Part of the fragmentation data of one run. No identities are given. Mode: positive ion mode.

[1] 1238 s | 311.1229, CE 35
      M/Z  Height %
 183.0229       100
 182.0082        86
 164.9646        20
 166.0645        16
 295.1273        14
 294.1215         7
 135.9389         5
 136.9747         4

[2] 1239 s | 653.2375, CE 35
      M/Z  Height %
 615.4722       100
 462.2719        95
 501.9283        72
 492.2253        39
 329.7534        33
 608.2002        30
 412.3812        28

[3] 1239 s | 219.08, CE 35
      M/Z  Height %
 202.0591       100
 201.0025        81
 115.9394        17
  89.9554        10
 176.0399         7
 173.0419         4

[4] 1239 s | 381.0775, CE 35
      M/Z  Height %
 188.0834       100
 192.9888        90
 363.1994        83
 129.1170        66
 234.2674        52
 194.0087        48
 200.9122        48
 170.0415        35
 319.1326        32
 372.1350        27
 315.1580        25
 321.3104        25
 343.1319        24
 219.0441        23
 226.0580        19
 242.1024        18
 294.1044        16
 186.8005        14

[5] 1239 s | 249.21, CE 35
      M/Z  Height %
 172.9800       100
 230.9982        21
 114.8628        19
 100.9134        10
 203.0581         9
 204.1602         7
 174.9502         6
 204.8891         3

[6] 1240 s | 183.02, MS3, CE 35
      M/Z  Height %
 166.0141       100
 137.0984        13
 136.0049         4

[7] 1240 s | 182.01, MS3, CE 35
      M/Z  Height %
 164.9583       100
 136.0279        13

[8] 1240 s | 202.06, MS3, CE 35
      M/Z  Height %
 115.9612       100
  97.9867        31
 125.9273        30
 183.9205        14
 147.7800         8
 130.8788         5
  87.9800         4
 128.9652         4

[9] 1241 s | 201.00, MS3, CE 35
      M/Z  Height %
 173.0278       100
 167.0006        65
 101.9883        63
 172.0445        57
 155.2080        43
 145.8148        35
 158.9915        31
 184.0929        30
 155.8530        26
 139.0601        25
 143.8698        19
  99.9794        14
 130.1448        10
 157.7444        10

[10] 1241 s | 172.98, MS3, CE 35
      M/Z  Height %
 116.9455       100
 114.8905        70
 158.2388        22

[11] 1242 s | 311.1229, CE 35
      M/Z  Height %
 181.9891       100
 164.9481        20
 294.0963         9
 135.9932         4

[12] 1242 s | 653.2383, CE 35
      M/Z  Height %
 283.8447       100

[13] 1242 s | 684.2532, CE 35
      M/Z  Height %
 649.0477       100
 624.9012        94
 517.2833        85
 432.0776        59
 560.6492        57
 555.9820        43
 487.9896        27

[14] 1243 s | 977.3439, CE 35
      M/Z  Height %
 728.5541       100
 431.8649        60

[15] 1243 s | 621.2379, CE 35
      M/Z  Height %
 577.2791       100
 311.1078        97
 602.2965        92
 347.0565        81
 237.1440        61
 584.7037        51

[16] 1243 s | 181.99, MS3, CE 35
      M/Z  Height %
 165.0148       100
 136.0392        17

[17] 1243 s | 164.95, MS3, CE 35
      M/Z  Height %
 146.9496       100
 123.0216        22
 118.9076        17

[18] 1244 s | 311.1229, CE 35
      M/Z  Height %
 181.9923       100
 164.9417        15
 294.1426         9
 136.0127         4

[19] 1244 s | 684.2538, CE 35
      M/Z  Height %
 556.2759       100
 305.9304        55
 492.7759        36

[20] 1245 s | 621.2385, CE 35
      M/Z  Height %
 603.4321       100
 311.0226        55
 428.9374        47
 491.3631        45
 447.2462        37
 441.1076        37
 430.2607        12

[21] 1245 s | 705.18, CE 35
      M/Z  Height %
 543.2946       100
 453.0911         5

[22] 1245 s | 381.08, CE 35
      M/Z  Height %
 335.0342       100
 363.1452        97
 188.0118        96
 259.8913        75
 322.8444        68
 345.0363        59
 300.7023        46
 353.2319        39
 230.8547        34
 219.0592        31
 354.7164        25
 194.2260        21
 171.1889        20
 169.9852        19
 249.1636        14
 189.1952        14
 285.1384        13
 301.3713         9

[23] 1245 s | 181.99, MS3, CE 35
      M/Z  Height %
 164.9558       100
 136.0464        18

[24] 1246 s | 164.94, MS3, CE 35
      M/Z  Height %
 146.9832       100
 118.9529        22
 122.9687        21

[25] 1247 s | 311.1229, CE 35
      M/Z  Height %
 182.0205       100
 164.9412        17
 294.1743         7
 136.0704         4

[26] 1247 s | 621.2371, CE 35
      M/Z  Height %
 311.1661       100
 612.4680        23
 440.2092        15
 567.4940        13
 603.1633        12
 578.2184        11
 584.9588        11
 603.8734         7
 497.8171         6
 453.1844         6
 429.0907         5
 197.7874         5
 380.4598         5
 523.3732         4
 549.2484         4
 225.0378         3
 574.7842         3

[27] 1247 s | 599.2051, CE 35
      M/Z  Height %
 575.4129       100
 554.3698        38
 484.1311        34
 507.1292        25
 425.2241        14
 491.1927         7

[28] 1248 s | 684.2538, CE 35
      M/Z  Height %
 430.3609       100
 357.3732        55
 341.0703        51
 652.3851        49
 504.6861        43
 648.8314        35
 505.5613        23
 609.6990        21
 488.0631        20
 589.0118        13

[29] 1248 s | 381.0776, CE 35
      M/Z  Height %
 363.0436       100
 193.0356        60
 170.1661        55
 323.8888        54
 187.9674        39
 251.1324        23
 335.1604        21
 339.8135        18
 218.0366        16
 260.9933         9
 219.1883         6

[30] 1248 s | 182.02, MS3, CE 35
      M/Z  Height %
 164.9363       100
 135.9946        19

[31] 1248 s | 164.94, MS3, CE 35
      M/Z  Height %
 146.9946       100
 118.9409        23
 122.9202        20

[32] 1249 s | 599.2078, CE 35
      M/Z  Height %
 558.1147       100
 519.8557        85
 423.6307        39
 311.2942        35

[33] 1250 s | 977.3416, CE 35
      M/Z  Height %
 827.2632       100
 741.7386        71
 808.4385        58
 560.4502        51
 880.1303        39

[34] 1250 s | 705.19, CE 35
      M/Z  Height %
 543.2204       100
 525.1379         9
 686.4320         4
 544.1127         4
 562.5510         4
 434.7256         3
 606.9034         3

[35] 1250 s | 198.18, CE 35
      M/Z  Height %
  96.9531       100
 106.9654        79
 179.9551        67
  83.0230        50
 114.0027        32
 111.0316        30
 156.8376        29
  95.0041        26
 181.0186        21
 139.0887        21
 124.1659        20
  81.0032        19
 123.1421        14
 163.0156        13
  85.8999        13
 135.1726        12
  84.0649        12
  79.0180        11

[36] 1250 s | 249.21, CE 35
      M/Z  Height %
 172.9487       100
 114.8648        25
 230.9435        14
 116.9152        10
 203.0191         5

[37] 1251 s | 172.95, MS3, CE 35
      M/Z  Height %
 116.7518       100
 114.9485        35

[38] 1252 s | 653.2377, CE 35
      M/Z  Height %
 311.1388       100
 473.3605        66
 454.8965        52
 491.0698        36
 572.4035        18
 634.9130        17
 620.0911        16
 437.3506        15
 618.0471        15
 342.9974        13
 455.7501        13

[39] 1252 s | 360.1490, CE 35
      M/Z  Height %
 324.8913       100
 342.9863        53
 342.1591        13
 288.7495         9
 306.8892         8
 276.7888         6
 316.1892         4

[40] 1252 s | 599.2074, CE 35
      M/Z  Height %
 311.2748       100
 561.0150        58
 540.0785        30
 436.8436        27
 446.3388        26
 580.6741        18
 503.3129        16
 562.9028        13
 555.1443        11
 418.8564         8
 352.0647         5

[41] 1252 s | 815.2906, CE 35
      M/Z  Height %
 714.6385       100

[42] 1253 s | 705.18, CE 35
      M/Z  Height %
 543.2840       100
 554.3360         3

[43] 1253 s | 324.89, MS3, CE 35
      M/Z  Height %
 222.6406       100

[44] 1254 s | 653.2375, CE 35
      M/Z  Height %
 311.2111       100
 473.3439        54
 558.5193        53
 543.2195        22
 455.3094        21
 501.2310        20
 365.1661        20
 612.8002        15
 451.2333        14
 393.0292         6
 524.0906         6
 444.3298         6

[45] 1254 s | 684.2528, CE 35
      M/Z  Height %
 504.9205       100
 324.4460        17

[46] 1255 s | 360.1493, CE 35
      M/Z  Height %
 324.8908       100
 342.4160        40
 343.0465        35
 341.7357        11
 288.9102         8
 307.0720         7
 306.3021         5

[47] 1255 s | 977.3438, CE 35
      M/Z  Height %
 959.4367       100
 311.2304        83
 844.2878        48
 687.5192        35
 667.1655        32

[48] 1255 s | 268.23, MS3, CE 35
      M/Z  Height %
 212.0315       100
 252.1748         8

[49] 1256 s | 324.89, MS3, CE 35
      M/Z  Height %
 162.9368       100
 210.5292        53
 145.0264        27

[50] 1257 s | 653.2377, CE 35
      M/Z  Height %
 607.4230       100
 311.0209        86
 473.3024        40
 455.2715        36
 294.0920        33
 360.1043        33
 306.7931        24
 491.1616        21
 460.9226        13
 524.4595        12
 301.1655        10

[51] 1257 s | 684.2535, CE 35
      M/Z  Height %
 486.7079       100
 647.6168        72
 324.6783        39
 667.4959        36
 342.9482        34
 675.3829        16
 432.1066        10
 429.1810         8
 288.8240         8
 604.0082         8
 665.9750         6
 555.2491         5
 586.0795         5
 204.9668         4
 286.0570         4

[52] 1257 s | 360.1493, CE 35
      M/Z  Height %
 325.0513       100
 342.9466        80
 342.2657        28
 288.9251        17
 306.8741        16
 279.1722         7
 276.3229         7
 259.1026         6
 335.4158         5
 350.7841         4
 348.3428         3
 198.1012         3

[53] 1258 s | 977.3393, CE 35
      M/Z  Height %
 796.7474       100
 540.8256        86
 710.0842        34
 310.9048        14

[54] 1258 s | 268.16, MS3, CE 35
      M/Z  Height %
 212.1518       100
 252.2087         6

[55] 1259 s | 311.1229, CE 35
      M/Z  Height %
 182.0112       100
 182.9995        88
 164.9853        18
 166.0596        17
 295.2301        11
 294.2307         8
 136.0047         5
 249.1047         4
 137.0564         3

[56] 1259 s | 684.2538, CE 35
      M/Z  Height %
 487.0614       100
 343.0134        71
 522.6380        32
 612.7593        28

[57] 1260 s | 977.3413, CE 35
      M/Z  Height %
 634.8531       100
 826.0189        59
 902.8005        57
 497.0907        50

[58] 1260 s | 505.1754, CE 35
      M/Z  Height %
 496.7316       100
 486.9341        63
 274.1071        62
 343.0185        39
 376.0049        36
 325.2890        20
 462.0551        18
 156.9830        16
 441.2199        13

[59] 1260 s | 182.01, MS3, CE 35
      M/Z  Height %
 164.9596       100
 135.9413        18

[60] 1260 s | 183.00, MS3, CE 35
      M/Z  Height %
 165.9854       100
 136.9658        15

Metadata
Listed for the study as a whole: food metagenome, blank sample
MS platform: LTQ-FT (Thermo Fisher Scientific)
This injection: organism: food metagenome; food: Tofu
Project: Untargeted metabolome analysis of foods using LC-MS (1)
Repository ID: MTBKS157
